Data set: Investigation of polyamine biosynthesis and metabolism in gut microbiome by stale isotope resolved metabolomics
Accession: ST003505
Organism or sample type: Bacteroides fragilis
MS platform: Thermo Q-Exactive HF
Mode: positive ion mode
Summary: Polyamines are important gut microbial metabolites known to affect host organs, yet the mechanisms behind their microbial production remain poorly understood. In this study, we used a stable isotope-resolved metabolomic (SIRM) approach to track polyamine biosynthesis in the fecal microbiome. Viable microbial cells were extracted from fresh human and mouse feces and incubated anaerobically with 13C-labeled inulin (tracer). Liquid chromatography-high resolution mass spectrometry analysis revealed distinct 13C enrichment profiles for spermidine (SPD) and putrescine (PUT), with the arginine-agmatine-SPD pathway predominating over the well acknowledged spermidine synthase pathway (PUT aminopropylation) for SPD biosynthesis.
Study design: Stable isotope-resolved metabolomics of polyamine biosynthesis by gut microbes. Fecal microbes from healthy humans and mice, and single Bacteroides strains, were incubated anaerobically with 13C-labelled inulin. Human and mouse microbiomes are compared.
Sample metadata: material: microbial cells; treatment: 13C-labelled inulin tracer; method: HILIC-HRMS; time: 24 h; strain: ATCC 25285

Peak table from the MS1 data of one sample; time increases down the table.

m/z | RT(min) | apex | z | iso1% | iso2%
114.0915 | 19.03 | 5.3e5 | - | - | -
86.0969 | 19.03 | 2.8e5 | - | - | -
113.1075 | 19.04 | 4.1e5 | - | - | -
74.0970 | 19.06 | 5.8e5 | - | - | -
59.0611 | 19.07 | 2.2e6 | - | - | -
103.1233 | 19.07 | 2.9e5 | - | - | -
131.0815 | 19.08 | 2.6e5 | - | - | -
133.0971 | 19.10 | 2.4e5 | - | - | -
59.0611 | 19.10 | 1.9e6 | - | - | -
74.0970 | 19.15 | 5.2e5 | - | - | -
74.0970 | 19.16 | 5.5e5 | - | - | -
74.0970 | 19.18 | 5.2e5 | - | - | -
59.0611 | 19.18 | 2.1e6 | - | - | -
103.1233 | 19.18 | 2.8e5 | - | - | -
103.1314 | 19.19 | 2.6e5 | - | - | -
59.0611 | 19.19 | 1.9e6 | - | - | -
114.0915 | 19.20 | 5.2e5 | - | - | -
147.1127 | 19.22 | 7.4e5 | - | - | -
74.0970 | 19.23 | 5.8e5 | - | - | -
133.0971 | 19.23 | 2.5e5 | - | - | -
59.0611 | 19.24 | 2.0e6 | - | - | -
103.1233 | 19.25 | 2.8e5 | - | - | -
74.0970 | 19.26 | 5.5e5 | - | - | -
114.0915 | 19.26 | 5.1e5 | - | - | -
86.0969 | 19.26 | 3.2e5 | - | - | -
130.1590 | 19.29 | 3.9e5 | - | - | -
59.0611 | 19.30 | 2.2e6 | - | - | -
114.0915 | 19.30 | 5.0e5 | - | - | -
133.0971 | 19.30 | 2.4e5 | - | - | -
86.0605 | 19.30 | 2.3e5 | - | - | -
103.1233 | 19.31 | 3.0e5 | - | - | -
59.0611 | 19.32 | 1.9e6 | - | - | -
112.0871 | 19.32 | 2.7e5 | - | - | -
86.0969 | 19.34 | 2.7e5 | - | - | -
59.0611 | 19.36 | 1.8e6 | - | - | -
114.0916 | 19.36 | 5.0e5 | - | - | -
112.0871 | 19.37 | 2.6e5 | - | - | -
86.0969 | 19.38 | 3.1e5 | - | - | -
103.1314 | 19.38 | 2.7e5 | - | - | -
116.0708 | 19.38 | 2.6e5 | - | - | -
59.0611 | 19.39 | 2.0e6 | - | - | -
74.0970 | 19.39 | 5.9e5 | - | - | -
59.0611 | 19.40 | 2.0e6 | - | - | -
103.1235 | 19.40 | 2.4e5 | - | - | -
86.0969 | 19.43 | 3.0e5 | - | - | -
147.1127 | 19.45 | 6.9e5 | - | - | -
103.1233 | 19.45 | 2.8e5 | - | - | -
116.0707 | 19.45 | 2.5e5 | - | - | -
114.0915 | 19.45 | 5.1e5 | - | - | -
59.0611 | 19.46 | 1.9e6 | - | - | -
74.0970 | 19.46 | 5.6e5 | - | - | -
74.0970 | 19.51 | 5.4e5 | - | - | -
112.0871 | 19.51 | 2.8e5 | - | - | -
59.0611 | 19.52 | 1.8e6 | - | - | -
59.0610 | 19.53 | 1.7e6 | - | - | -
74.0970 | 19.53 | 5.9e5 | - | - | -
133.0971 | 19.54 | 2.4e5 | - | - | -
103.1233 | 19.54 | 2.9e5 | - | - | -
86.0969 | 19.55 | 3.1e5 | - | - | -
59.0611 | 19.56 | 1.8e6 | - | - | -
101.0796 | 19.57 | 4.1e5 | - | - | -
130.0975 | 19.58 | 2.2e6 | 1 | 6 | -
103.1233 | 19.58 | 2.9e5 | - | - | -
114.0915 | 19.59 | 4.9e5 | - | - | -
86.0969 | 19.59 | 2.9e5 | - | - | -
112.0872 | 19.62 | 2.7e5 | - | - | -
74.0970 | 19.62 | 5.4e5 | - | - | -
59.0611 | 19.63 | 1.8e6 | - | - | -
103.1233 | 19.64 | 2.9e5 | - | - | -
101.0794 | 19.65 | 4.5e5 | - | - | -
89.0795 | 19.65 | 3.0e5 | - | - | -
59.0611 | 19.66 | 1.8e6 | - | - | -
86.0969 | 19.67 | 2.9e5 | - | - | -
59.0611 | 19.67 | 1.7e6 | - | - | -
86.0969 | 19.71 | 3.1e5 | - | - | -
59.0611 | 19.71 | 1.7e6 | - | - | -
86.0969 | 19.72 | 2.8e5 | - | - | -
101.0797 | 19.73 | 3.7e5 | - | - | -
59.0611 | 19.74 | 1.8e6 | - | - | -
74.0970 | 19.74 | 5.9e5 | - | - | -
114.0915 | 19.74 | 4.9e5 | - | - | -
111.0919 | 19.74 | 4.6e5 | - | - | -
86.0969 | 19.74 | 3.3e5 | - | - | -
103.1233 | 19.74 | 3.1e5 | - | - | -
131.0815 | 19.74 | 2.3e5 | - | - | -
116.0708 | 19.74 | 2.5e5 | - | - | -
103.1233 | 19.77 | 2.9e5 | - | - | -
112.0872 | 19.77 | 2.7e5 | - | - | -
103.1314 | 19.77 | 2.5e5 | - | - | -
284.1966 | 19.78 | 4.4e5 | - | - | -
103.1233 | 19.78 | 2.9e5 | - | - | -
59.0611 | 19.79 | 1.8e6 | - | - | -
86.0969 | 19.80 | 2.8e5 | - | - | -
74.0970 | 19.81 | 5.7e5 | - | - | -
59.0611 | 19.81 | 1.7e6 | - | - | -
103.1233 | 19.82 | 2.7e5 | - | - | -
86.0969 | 19.82 | 2.9e5 | - | - | -
103.1314 | 19.82 | 2.6e5 | - | - | -
86.0969 | 19.85 | 3.1e5 | - | - | -
112.0872 | 19.85 | 2.6e5 | - | - | -
59.0611 | 19.86 | 1.6e6 | - | - | -
103.1315 | 19.86 | 2.4e5 | - | - | -
131.0815 | 19.86 | 2.3e5 | - | - | -
101.0794 | 19.87 | 4.5e5 | - | - | -
59.0611 | 19.88 | 1.8e6 | - | - | -
103.1233 | 19.88 | 3.0e5 | - | - | -
114.0915 | 19.90 | 4.6e5 | - | - | -
112.0872 | 19.90 | 2.4e5 | - | - | -
59.0611 | 19.90 | 1.8e6 | - | - | -
103.1233 | 19.90 | 2.8e5 | - | - | -
86.0969 | 19.91 | 3.1e5 | - | - | -
114.0916 | 19.91 | 4.7e5 | - | - | -
89.0799 | 19.93 | 2.6e5 | - | - | -
103.1233 | 19.94 | 2.9e5 | - | - | -
59.0611 | 19.94 | 1.6e6 | - | - | -
59.0611 | 19.97 | 1.7e6 | - | - | -
86.0969 | 19.98 | 3.0e5 | - | - | -
74.0971 | 19.98 | 5.3e5 | - | - | -
89.0798 | 19.99 | 2.6e5 | - | - | -
59.0611 | 19.99 | 1.6e6 | - | - | -
103.1233 | 19.99 | 2.9e5 | - | - | -
86.0969 | 19.99 | 2.9e5 | - | - | -
114.0915 | 20.00 | 4.9e5 | - | - | -
103.1314 | 20.00 | 2.5e5 | - | - | -
86.0969 | 20.02 | 3.1e5 | - | - | -
59.0611 | 20.03 | 1.7e6 | - | - | -
101.0794 | 20.04 | 4.1e5 | - | - | -
89.0799 | 20.04 | 2.8e5 | - | - | -
111.0919 | 20.05 | 4.8e5 | - | - | -
114.0916 | 20.05 | 4.5e5 | - | - | -
74.0970 | 20.06 | 5.2e5 | - | - | -
59.0611 | 20.06 | 1.6e6 | - | - | -
103.1233 | 20.06 | 3.1e5 | - | - | -
86.0969 | 20.07 | 3.1e5 | - | - | -
59.0611 | 20.07 | 1.6e6 | - | - | -
74.0970 | 20.07 | 5.8e5 | - | - | -
59.0610 | 20.10 | 1.4e6 | - | - | -
89.0795 | 20.10 | 3.0e5 | - | - | -
114.0916 | 20.11 | 5.0e5 | - | - | -
103.1233 | 20.11 | 3.0e5 | - | - | -
86.0969 | 20.11 | 3.0e5 | - | - | -
59.0611 | 20.14 | 1.6e6 | - | - | -
74.0970 | 20.14 | 5.6e5 | - | - | -
74.0970 | 20.18 | 5.6e5 | - | - | -
114.0915 | 20.18 | 4.6e5 | - | - | -
103.1233 | 20.19 | 3.1e5 | - | - | -
86.0969 | 20.19 | 3.3e5 | - | - | -
89.0795 | 20.20 | 2.8e5 | - | - | -
111.0919 | 20.22 | 4.3e5 | - | - | -
103.1233 | 20.22 | 3.0e5 | - | - | -
101.0794 | 20.24 | 4.2e5 | - | - | -
103.1314 | 20.24 | 2.5e5 | - | - | -
89.0795 | 20.25 | 2.9e5 | - | - | -
114.0915 | 20.25 | 4.6e5 | - | - | -
101.0795 | 20.25 | 4.3e5 | - | - | -
114.0916 | 20.27 | 4.2e5 | - | - | -
74.0970 | 20.28 | 5.9e5 | - | - | -
103.1233 | 20.28 | 3.3e5 | - | - | -
86.0969 | 20.28 | 3.4e5 | - | - | -
59.0611 | 20.28 | 1.6e6 | - | - | -
101.0797 | 20.30 | 4.3e5 | - | - | -
74.0971 | 20.30 | 5.0e5 | - | - | -
103.1233 | 20.31 | 3.2e5 | - | - | -
59.0611 | 20.33 | 1.5e6 | - | - | -
103.1233 | 20.35 | 3.5e5 | - | - | -
59.0610 | 20.38 | 1.4e6 | - | - | -
114.0915 | 20.39 | 4.5e5 | - | - | -
59.0611 | 20.41 | 1.6e6 | - | - | -
103.1233 | 20.41 | 3.3e5 | - | - | -
59.0611 | 20.42 | 1.5e6 | - | - | -
74.0970 | 20.43 | 5.7e5 | - | - | -
74.0970 | 20.44 | 5.4e5 | - | - | -
103.1233 | 20.47 | 3.5e5 | - | - | -
74.0970 | 20.50 | 5.7e5 | - | - | -
86.0969 | 20.50 | 3.4e5 | - | - | -
59.0611 | 20.51 | 1.5e6 | - | - | -
101.0794 | 20.51 | 4.1e5 | - | - | -
103.1233 | 20.51 | 3.2e5 | - | - | -
114.0916 | 20.55 | 4.3e5 | - | - | -
103.1233 | 20.55 | 3.2e5 | - | - | -
74.0970 | 20.58 | 5.6e5 | - | - | -
101.0794 | 20.58 | 4.1e5 | - | - | -
59.0611 | 20.60 | 1.4e6 | - | - | -
74.0970 | 20.62 | 5.3e5 | - | - | -
103.1233 | 20.63 | 3.2e5 | - | - | -
59.0611 | 20.64 | 1.4e6 | - | - | -
74.0970 | 20.65 | 5.5e5 | - | - | -
130.0975 | 20.66 | 4.8e5 | - | - | -
128.9536 | 20.66 | 2.8e5 | - | - | -
59.0611 | 20.69 | 1.4e6 | - | - | -
128.9535 | 20.69 | 3.4e5 | - | - | -
130.0975 | 20.71 | 4.5e5 | - | - | -
74.0970 | 20.72 | 5.6e5 | - | - | -
103.1233 | 20.72 | 3.5e5 | - | - | -
59.0611 | 20.74 | 1.5e6 | - | - | -
59.0611 | 20.75 | 1.2e6 | - | - | -
130.0975 | 20.76 | 4.2e5 | - | - | -
59.0611 | 20.76 | 1.4e6 | - | - | -
113.1075 | 20.76 | 4.8e5 | - | - | -
111.0919 | 20.76 | 4.8e5 | - | - | -
